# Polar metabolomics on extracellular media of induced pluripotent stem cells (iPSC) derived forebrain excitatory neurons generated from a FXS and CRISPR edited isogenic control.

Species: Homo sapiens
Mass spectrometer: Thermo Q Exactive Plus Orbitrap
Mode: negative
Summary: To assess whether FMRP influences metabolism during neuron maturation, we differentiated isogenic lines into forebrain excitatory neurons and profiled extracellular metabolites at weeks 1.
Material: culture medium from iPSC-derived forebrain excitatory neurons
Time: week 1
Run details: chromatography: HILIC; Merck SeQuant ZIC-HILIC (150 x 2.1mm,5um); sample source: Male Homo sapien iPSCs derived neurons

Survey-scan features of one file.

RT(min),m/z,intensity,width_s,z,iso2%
6.70,340.104,7.3e5,17,-,-
6.72,115.058,2.9e6,6,-,-
6.72,468.130,3.1e5,6,-,-
6.74,237.124,9.1e5,44,-,-
6.74,122.975,7.7e5,36,-,-
6.74,134.046,4.5e5,44,-,-
6.76,106.040,1.0e7,9,-,-
6.76,107.035,5.6e6,6,-,-
6.76,145.051,2.5e6,9,1,-
6.76,83.024,1.7e6,6,-,-
6.76,131.035,1.6e6,10,1,15
6.76,91.029,1.3e6,11,1,-
6.76,148.051,1.2e6,7,-,-
6.76,120.056,1.0e6,10,-,-
6.76,122.035,1.0e6,7,-,-
6.76,92.024,9.8e5,7,-,-
6.76,134.035,9.5e5,7,-,-
6.76,133.051,9.3e5,10,-,-
6.76,159.067,8.4e5,10,-,-
6.76,136.051,8.4e5,9,-,-
6.76,105.045,7.7e5,10,-,-
6.76,76.969,6.7e5,79,-,-
6.76,175.062,6.0e5,9,-,-
6.76,81.044,5.3e5,7,-,-
6.76,189.077,4.7e5,9,-,-
6.76,93.008,4.7e5,7,-,-
6.76,149.046,4.5e5,6,-,-
6.76,202.073,4.3e5,7,-,-
6.76,110.035,4.3e5,6,-,-
6.76,187.062,4.1e5,7,-,-
6.76,108.019,4.0e5,9,-,-
6.76,121.040,4.0e5,7,-,-
6.76,160.051,3.9e5,9,-,-
6.76,173.046,3.8e5,10,-,-
6.76,161.046,3.7e5,9,-,-
6.76,213.089,3.5e5,9,-,-
6.76,210.078,3.4e5,10,-,-
6.76,216.089,3.2e5,9,-,-
6.76,184.062,3.2e5,9,-,-
6.76,158.046,3.1e5,7,-,-
6.76,146.965,3.1e5,31,-,-
6.76,146.035,3.0e5,7,-,-
6.81,94.979,2.7e6,63,-,-
6.81,106.980,5.1e5,26,-,-
6.81,202.048,4.9e5,21,-,-
6.81,169.097,4.3e5,24,-,-
6.81,170.996,3.6e5,77,-,-
6.81,152.001,3.5e5,34,-,-
6.84,114.055,1.0e8,14,1,-
6.84,130.040,5.1e5,6,-,-
6.84,115.052,4.0e5,10,-,-
6.84,105.018,3.2e5,11,-,-
6.86,265.044,4.9e5,11,1,-
6.86,186.086,4.6e5,14,-,-
6.86,204.089,3.4e5,115,-,-
6.86,383.123,1.1e6,11,1,3
6.88,180.066,1.2e7,14,1,1
6.88,112.039,3.5e5,79,-,-
6.91,198.088,3.4e5,16,-,-
6.91,419.155,5.2e5,13,-,-
6.93,107.035,3.5e6,10,-,-
6.93,132.056,1.6e6,13,-,-
6.93,109.040,1.4e6,23,-,-
6.93,83.024,9.9e5,10,-,-
6.93,91.029,7.4e5,6,-,-
6.93,130.040,6.1e5,23,-,-
6.93,90.008,4.1e5,23,-,-
6.93,322.069,4.8e5,3,-,-
6.93,468.129,3.6e5,6,-,-
6.95,216.099,1.8e7,16,1,1
6.95,301.077,7.7e5,15,1,3
6.96,455.188,3.6e5,11,1,3
7.03,136.051,5.2e5,6,-,-
7.05,107.035,3.6e6,30,-,-
7.05,132.056,1.6e6,9,-,-
7.05,83.024,9.6e5,30,1,-
7.12,136.051,3.8e5,9,-,-
7.19,135.029,2.2e6,13,1,-
7.24,166.053,8.3e5,19,-,-
7.34,132.056,1.5e6,63,-,-
7.34,91.029,7.4e5,32,1,-
7.34,118.040,5.9e5,25,1,-
7.34,105.045,4.2e5,25,1,-
7.43,80.915,6.6e5,14,-,-
7.43,78.918,5.8e5,14,-,-
7.43,134.046,3.7e5,26,-,-
7.43,293.176,3.5e5,13,-,-
7.46,167.833,5.0e5,20,-,-
7.48,208.934,1.6e6,17,-,-
7.48,210.931,6.6e5,19,-,-
7.48,330.919,3.6e5,12,1,39
7.48,165.040,3.2e5,12,-,-
7.51,132.867,3.6e5,26,-,-
7.51,152.871,3.1e5,22,-,-
7.53,96.968,1.6e6,9,-,-
7.53,378.152,8.8e5,10,1,3
7.53,288.909,3.5e5,14,-,-
7.55,292.104,9.1e6,9,1,2
7.55,162.842,1.7e6,16,-,-
7.55,164.839,1.7e6,16,-,-
7.55,163.839,1.6e6,20,-,-
7.55,165.836,1.5e6,20,-,-
7.55,232.924,9.6e5,13,-,-
7.55,286.912,7.7e5,14,-,-
7.55,166.834,7.3e5,14,-,-
7.55,168.831,3.2e5,16,-,-
7.58,130.888,4.0e6,10,1,44
7.58,128.891,3.6e6,10,1,-
7.58,92.927,1.5e6,14,-,-
7.58,94.924,1.1e6,14,-,-
7.58,98.966,7.5e5,17,-,-
7.58,126.935,4.7e5,244,-,-
7.60,83.024,7.4e5,7,-,-
7.60,144.869,5.2e5,10,-,-
7.60,80.964,4.9e5,66,-,-
7.60,146.866,4.5e5,12,-,-
7.63,285.046,9.2e5,12,1,3
7.65,217.048,1.5e7,13,1,35
7.65,181.071,2.7e6,14,1,-
7.65,236.077,4.9e5,12,-,-
7.65,207.068,4.2e5,12,-,-
7.66,280.104,8.6e6,13,1,2
7.66,236.114,3.5e5,13,1,-
7.68,160.061,2.8e6,13,1,-
7.68,250.093,7.0e5,10,1,-
7.70,107.035,2.2e6,12,-,-
7.70,83.024,9.0e5,17,-,-
7.70,136.051,4.9e5,35,-,-
7.72,91.029,5.7e5,12,-,-
7.72,134.894,4.5e5,30,-,-
7.72,197.807,3.7e5,29,-,-
7.72,338.063,3.7e5,9,1,27
7.80,369.121,3.4e5,11,1,2
7.82,215.032,1.1e7,14,1,35
7.82,176.009,3.9e5,12,-,-
7.82,72.008,3.4e5,6,-,-
7.84,74.023,2.1e6,6,-,-
7.87,300.130,4.7e5,9,-,-
7.87,120.056,3.9e5,20,-,-
7.89,106.040,5.8e6,11,-,-
7.89,107.035,3.1e6,19,-,-
7.89,136.051,4.7e5,69,-,-
7.89,90.008,4.7e5,40,-,-
7.92,118.050,4.9e7,13,1,-
7.92,72.008,5.6e5,10,-,-
7.92,80.964,4.3e5,26,-,-
7.92,259.091,2.2e6,11,1,1
7.92,306.100,5.3e5,13,-,-
7.94,298.115,8.6e6,13,1,2
7.94,93.033,5.3e5,11,-,-
7.96,118.041,3.3e5,9,-,-
7.99,165.040,8.2e5,14,-,-
7.99,91.029,4.9e5,9,-,-
7.99,290.089,3.2e5,12,1,-
8.04,113.023,7.7e5,16,-,-
8.04,295.103,3.6e5,9,1,-
8.06,130.050,2.4e6,13,-,-
8.08,88.039,2.9e6,9,1,-
8.11,179.055,1.1e6,24,1,-
8.11,310.115,7.6e5,10,1,4
8.11,83.024,7.3e5,9,-,-
8.11,91.029,4.8e5,6,-,-
8.13,88.039,3.7e6,10,-,-
8.13,89.023,1.3e6,176,-,-
8.14,367.106,3.3e6,19,-,-
8.14,366.109,8.5e5,18,-,-
8.16,93.033,4.8e5,10,-,-
8.16,307.115,5.5e5,13,1,5
8.16,334.126,3.4e5,13,-,-
8.18,154.061,1.6e7,24,1,1
8.18,161.045,1.1e6,29,1,-
8.18,368.109,4.7e5,18,1,-
8.18,71.013,4.7e5,14,-,-
8.20,91.029,3.8e5,6,-,-
8.20,85.028,3.3e5,33,-,-
8.25,113.023,1.1e6,16,1,-
8.25,325.126,1.0e6,11,1,-
8.25,322.114,7.2e5,16,1,1
8.25,101.023,5.7e5,32,-,-
8.28,145.061,1.6e7,14,1,-
8.28,127.050,1.4e6,13,1,-
8.28,124.006,1.1e6,14,-,-
8.28,131.034,3.7e5,10,-,-
8.30,193.035,9.9e6,13,1,1
8.30,313.113,8.9e5,11,1,2
8.30,74.023,3.9e5,14,-,-
8.30,80.964,3.8e5,20,-,-
8.30,175.024,3.8e5,13,1,-
8.30,121.028,3.0e5,198,-,-
8.32,107.035,2.2e6,10,-,-
8.32,128.034,1.5e6,23,1,-
8.32,83.024,5.6e5,13,-,-
8.32,91.029,4.9e5,7,-,-
8.32,167.043,3.8e5,20,-,-
8.35,131.035,6.3e5,7,-,-
8.40,266.088,1.6e6,13,1,2
8.40,131.045,1.0e6,17,1,-
8.40,146.045,6.2e5,14,1,-
8.42,487.179,1.1e6,10,1,4
8.44,107.035,2.0e6,13,-,-
8.44,83.024,6.3e5,12,-,-
8.47,91.029,4.3e5,14,-,-
8.47,473.163,3.5e5,10,1,-
8.47,82.028,3.4e5,65,-,-
8.49,94.979,2.1e6,9,-,-
8.49,341.109,1.3e6,13,1,2
8.49,404.105,3.6e5,13,1,-
8.50,496.179,9.7e5,14,1,4
8.56,104.034,1.9e6,4,-,-
8.64,114.055,1.5e6,7,-,-
8.64,446.152,6.3e5,13,-,-
8.66,130.086,4.4e6,214,-,-
8.66,116.071,3.2e6,45,-,-
8.66,80.964,4.1e5,7,-,-
8.66,91.029,4.1e5,6,-,-
8.66,105.037,3.2e5,7,-,-
8.68,83.024,6.0e5,16,-,-
8.73,104.034,1.4e7,14,1,-
8.73,74.023,2.1e6,10,1,-
8.73,231.060,2.1e6,13,1,1
8.73,281.087,1.2e6,16,1,-
8.76,114.055,1.3e6,6,-,-
8.76,146.045,5.5e5,13,1,-
8.76,189.012,4.4e5,14,-,-
8.78,151.062,5.7e5,13,-,-
8.81,174.040,5.1e5,12,1,-
8.81,93.033,5.1e5,65,-,-
8.85,76.969,5.3e5,103,-,-
8.85,80.964,3.8e5,16,-,-
8.88,114.055,1.3e6,16,-,-
8.88,83.024,5.8e5,7,-,-
8.90,131.081,3.5e5,13,-,-
8.93,132.029,4.0e5,13,-,-
8.97,94.979,2.3e6,45,-,-
9.05,106.040,4.5e6,45,-,-
9.05,132.056,1.1e6,15,-,-
9.05,136.051,4.2e5,7,1,-
9.05,147.067,3.1e5,90,-,-
9.07,112.039,5.0e5,17,-,-
9.10,80.964,3.7e5,16,-,-
9.10,90.970,3.2e5,58,-,-
9.14,294.084,9.9e5,12,1,2
9.17,114.055,9.0e5,6,-,-
9.17,136.051,3.4e5,9,-,-
9.17,87.007,3.3e5,17,-,-
9.22,112.039,6.4e5,17,1,-
9.22,172.957,3.7e5,32,-,-
9.27,132.056,1.1e6,9,-,-
9.27,83.024,7.5e5,29,-,-
9.34,130.040,4.6e5,41,-,-
9.34,90.008,4.4e5,54,-,-
9.39,116.071,3.0e6,16,-,-
9.39,114.055,1.3e6,13,-,-
9.39,101.023,3.9e5,7,-,-
9.46,114.055,9.5e5,6,-,-
9.46,101.023,6.0e5,4,-,-
9.46,85.028,4.1e5,9,-,-
9.46,72.992,3.9e5,10,-,-
9.46,80.964,3.5e5,7,-,-
9.48,83.024,7.5e5,6,-,-
9.48,91.029,6.0e5,51,-,-
9.48,93.033,4.7e5,7,-,-
9.53,101.023,7.1e5,6,-,-
9.56,103.002,1.0e6,16,-,-
9.56,72.992,5.8e5,6,-,-
9.58,603.091,7.6e5,20,1,-
9.58,157.013,5.1e5,23,1,-
9.58,625.086,3.5e5,22,1,7
9.58,409.060,3.2e6,28,1,4
9.60,193.035,5.3e7,22,1,-
9.60,131.034,2.1e6,23,-,-
9.60,175.024,1.8e6,23,1,-
9.63,395.064,2.3e6,17,1,-
9.63,89.023,1.2e6,49,-,-
9.63,85.028,6.8e5,19,1,-
9.63,126.935,3.6e5,58,-,-
9.65,113.023,3.9e6,23,1,1
9.65,132.056,1.6e6,29,-,-
9.65,145.051,1.5e6,60,1,4
9.65,101.023,9.0e5,6,1,-
9.65,91.029,7.5e5,6,1,-
9.65,171.067,5.9e5,58,1,-
9.65,163.024,5.6e5,23,-,-
9.65,136.051,5.3e5,35,1,-
9.65,82.028,4.5e5,12,-,-
9.65,71.012,3.7e5,12,-,-
9.65,108.019,3.2e5,19,-,-
9.68,106.040,5.0e6,20,1,-
9.68,107.035,3.3e6,57,-,-
9.68,387.079,1.3e6,20,-,-
9.68,83.024,8.8e5,7,-,-
9.68,195.039,7.4e5,22,1,-
9.68,118.040,6.4e5,55,-,-
9.68,394.068,6.2e5,16,-,-
9.68,157.051,5.8e5,20,1,-
9.68,130.040,5.4e5,20,-,-
9.68,93.033,5.1e5,9,-,-
9.68,159.067,4.9e5,58,-,-
9.68,120.056,4.8e5,81,1,-
9.68,90.008,4.3e5,17,-,-
9.73,133.013,9.2e5,25,1,-
9.82,116.071,2.4e6,87,-,-
9.85,106.040,3.6e6,19,-,-
9.85,120.056,3.6e5,13,1,6
9.85,105.045,3.1e5,30,-,-
9.87,179.055,1.1e6,15,1,3
9.87,130.040,3.8e5,30,-,-
9.87,82.028,3.2e5,13,-,-
10.06,154.061,2.2e6,29,1,-
10.09,132.056,1.0e6,12,-,-
10.09,114.055,7.9e5,9,-,-
10.09,131.035,5.7e5,7,-,-
10.09,133.051,3.8e5,20,-,-
10.09,126.935,3.2e5,33,-,-
10.16,263.125,5.6e5,13,1,2
10.18,281.108,7.3e5,26,1,-
10.21,76.969,4.6e5,13,-,-
10.28,263.097,5.3e5,36,-,-
10.30,89.023,6.0e5,76,1,-
10.30,118.040,4.2e5,7,-,-
10.30,136.051,4.0e5,23,-,-
10.30,82.028,3.3e5,33,-,-
10.38,132.056,9.2e5,13,-,-
10.52,106.040,5.4e6,18,1,3
10.52,132.056,1.4e6,13,1,-
10.52,83.024,1.0e6,18,1,-
10.52,122.035,7.5e5,18,-,-
10.52,91.029,6.9e5,25,-,-
10.52,148.051,6.7e5,28,-,-
10.52,163.062,5.5e5,18,1,-
10.52,120.056,5.3e5,9,-,-
10.52,136.051,5.3e5,9,1,-
10.52,133.051,5.2e5,28,-,-
10.52,82.029,4.7e5,18,-,-
10.52,90.008,4.3e5,10,-,-
10.52,166.053,4.3e5,51,-,-
10.52,147.067,3.8e5,41,1,-
10.52,108.019,3.6e5,18,-,-
10.52,189.078,3.3e5,26,-,-
10.52,111.019,3.0e5,82,-,-
10.55,114.055,8.1e5,17,-,-
10.55,118.040,5.9e5,13,1,-
10.55,130.040,4.7e5,51,1,13
10.55,105.045,4.1e5,32,1,81
10.55,126.935,3.2e5,10,-,-
10.64,76.969,4.3e5,53,-,-
10.72,132.056,1.5e6,6,-,-
10.72,114.055,6.9e5,6,-,-
10.72,118.040,5.9e5,18,-,-
10.72,90.008,4.3e5,39,-,-
10.77,90.970,3.4e5,37,-,-
10.79,96.959,6.6e5,6,-,-
10.84,132.056,1.0e6,6,-,-
10.84,114.055,8.5e5,9,-,-
10.86,136.051,5.0e5,18,-,-
10.87,254.991,8.3e5,9,1,-
10.91,96.959,3.6e7,4,-,-
10.94,98.963,3.8e5,7,-,-
10.99,96.959,4.4e7,10,1,5
10.99,194.927,1.2e7,13,1,9
10.99,216.909,1.2e6,18,-,-
11.01,80.964,3.5e5,9,-,-
11.01,97.958,3.5e5,15,-,-
11.06,132.056,1.0e6,15,-,-
11.06,126.935,3.4e5,35,-,-
11.08,174.937,8.8e5,19,-,-
11.08,114.055,7.7e5,9,-,-
11.11,93.033,4.7e5,6,-,-
11.11,118.941,3.3e5,26,-,-
11.13,191.019,3.7e5,6,-,-
11.13,136.051,3.2e5,7,-,-
11.18,116.071,2.0e6,260,-,-
11.23,80.964,3.1e5,9,-,-
11.28,132.056,8.2e5,12,-,-
11.40,114.055,8.0e5,12,-,-
11.45,80.964,3.1e5,18,-,-
11.47,90.970,3.7e5,13,-,-
11.47,126.935,3.2e5,32,-,-
11.52,107.035,3.3e6,12,-,-
11.52,132.056,1.4e6,12,-,-
11.52,131.035,9.8e5,12,1,-
11.52,83.024,9.4e5,10,-,-
11.52,122.035,7.4e5,12,-,-
11.52,114.055,7.2e5,7,-,-
11.52,91.029,6.9e5,12,-,-
11.52,121.051,6.6e5,12,1,-
11.52,118.040,6.4e5,17,1,-
11.52,136.051,6.1e5,20,-,-
11.52,134.035,5.9e5,12,-,-
11.52,92.024,5.7e5,9,-,-
11.52,120.056,5.1e5,17,-,-
11.52,130.040,4.9e5,7,1,13
11.52,90.008,4.5e5,15,-,-
11.52,82.029,4.3e5,12,-,-
11.52,175.062,4.1e5,10,-,-
11.52,108.019,3.8e5,9,-,-
11.52,162.066,3.3e5,12,-,-
11.52,93.008,3.1e5,10,-,-
11.52,172.062,3.1e5,10,-,-
11.59,80.964,3.1e5,9,-,-
